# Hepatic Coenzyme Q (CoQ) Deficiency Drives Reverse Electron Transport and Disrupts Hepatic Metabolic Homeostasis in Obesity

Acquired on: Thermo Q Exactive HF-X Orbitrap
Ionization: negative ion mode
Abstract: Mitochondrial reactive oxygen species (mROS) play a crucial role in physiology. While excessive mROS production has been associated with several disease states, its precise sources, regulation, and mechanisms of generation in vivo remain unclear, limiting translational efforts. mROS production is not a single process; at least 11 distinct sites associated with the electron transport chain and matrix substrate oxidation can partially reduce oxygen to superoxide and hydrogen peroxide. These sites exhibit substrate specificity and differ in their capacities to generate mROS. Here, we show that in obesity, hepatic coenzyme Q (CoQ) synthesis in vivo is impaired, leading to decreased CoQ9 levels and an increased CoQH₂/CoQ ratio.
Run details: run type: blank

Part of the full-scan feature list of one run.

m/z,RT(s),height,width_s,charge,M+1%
117.929,5,2.6e4,6,-,-
157.006,5,7.4e3,15,-,-
176.997,9,1.0e4,72,-,-
271.940,9,9.4e3,11,-,-
197.093,9,9.2e3,30,-,-
121.014,9,8.5e3,9,-,-
217.060,11,1.7e4,15,-,-
171.958,11,1.4e4,17,-,-
269.249,11,5.9e3,14,-,-
121.004,13,4.5e4,7,-,-
90.971,13,3.7e4,77,-,-
214.135,13,1.0e4,23,-,-
156.944,13,7.0e3,14,-,-
352.946,14,1.9e4,34,-,-
95.025,14,8.7e3,43,-,-
73.041,14,5.9e3,21,-,-
114.921,16,5.7e4,23,-,-
182.922,16,3.8e4,12,-,-
147.093,16,3.4e4,26,-,-
417.322,16,3.1e4,76,-,-
162.960,16,2.5e4,76,-,-
313.931,16,1.4e4,66,-,-
316.979,16,1.2e4,69,-,-
218.922,16,1.2e4,15,-,-
238.969,16,1.2e4,40,-,-
316.951,16,1.1e4,63,-,-
78.967,16,9.4e3,39,-,-
162.104,16,9.4e3,37,-,-
116.899,16,7.5e3,28,-,-
117.929,17,5.1e4,11,-,-
346.929,17,4.1e4,78,-,-
428.932,17,2.4e4,74,-,-
248.847,17,1.4e4,67,-,-
78.919,17,1.0e4,26,-,-
187.840,17,9.1e3,15,-,-
120.020,17,9.0e3,15,-,-
94.925,17,6.6e3,31,-,-
85.030,18,3.3e4,10,-,-
141.047,18,3.3e4,25,-,-
173.118,18,1.3e4,30,-,-
196.025,18,8.0e3,6,-,-
159.066,18,7.6e3,16,-,-
115.077,20,5.8e4,21,-,-
196.994,20,5.6e4,23,-,-
121.004,20,5.1e4,14,-,-
181.917,20,4.7e4,32,-,-
232.979,20,4.5e4,27,-,-
286.974,20,2.8e4,74,-,-
270.926,20,2.2e4,91,-,-
181.915,20,1.1e4,26,-,-
188.111,20,1.0e4,57,-,-
89.941,20,7.4e3,47,-,-
95.980,21,4.3e4,15,-,-
178.843,21,8.6e3,17,-,-
262.907,21,8.6e3,19,-,-
215.015,21,7.6e3,7,-,-
274.952,23,1.3e4,52,-,-
370.890,23,1.3e4,74,-,-
174.955,24,4.0e4,26,-,-
356.943,24,2.2e4,92,-,-
221.105,24,1.7e4,70,-,-
96.985,24,7.4e3,32,-,-
136.967,25,4.7e4,30,-,-
199.170,25,4.1e4,21,-,-
206.943,25,1.6e4,70,-,-
77.970,25,1.2e4,29,-,-
338.941,25,1.1e4,22,-,-
222.915,25,1.1e4,33,-,-
220.945,25,1.0e4,43,-,-
139.015,25,7.9e3,30,-,-
356.955,27,2.1e4,74,-,-
340.912,27,1.9e4,36,-,-
140.957,27,1.3e4,32,-,-
368.977,27,1.2e4,53,-,-
201.020,27,1.1e4,74,-,-
182.811,27,9.8e3,43,-,-
134.809,27,8.6e3,32,-,-
100.905,27,7.2e3,17,-,-
148.023,27,6.2e3,8,-,-
180.942,28,3.2e4,21,-,-
386.921,28,2.1e4,76,-,-
310.935,28,1.5e4,49,-,-
257.991,28,7.1e3,17,-,-
91.030,28,6.6e3,18,-,-
352.929,29,2.3e4,65,-,-
156.999,29,1.7e4,136,-,-
268.851,29,1.7e4,52,-,-
231.019,29,1.1e4,24,-,-
189.140,29,1.0e4,57,-,-
92.928,29,8.8e3,51,-,-
73.040,29,5.4e3,7,-,-
83.025,31,4.7e4,39,-,-
127.001,31,3.3e4,42,-,-
141.110,31,1.2e4,37,-,-
239.060,31,1.0e4,32,-,-
150.112,31,9.3e3,46,-,-
183.898,31,8.5e3,46,-,-
105.046,31,6.2e3,7,-,-
336.964,32,1.2e4,28,-,-
194.956,32,9.0e3,14,-,-
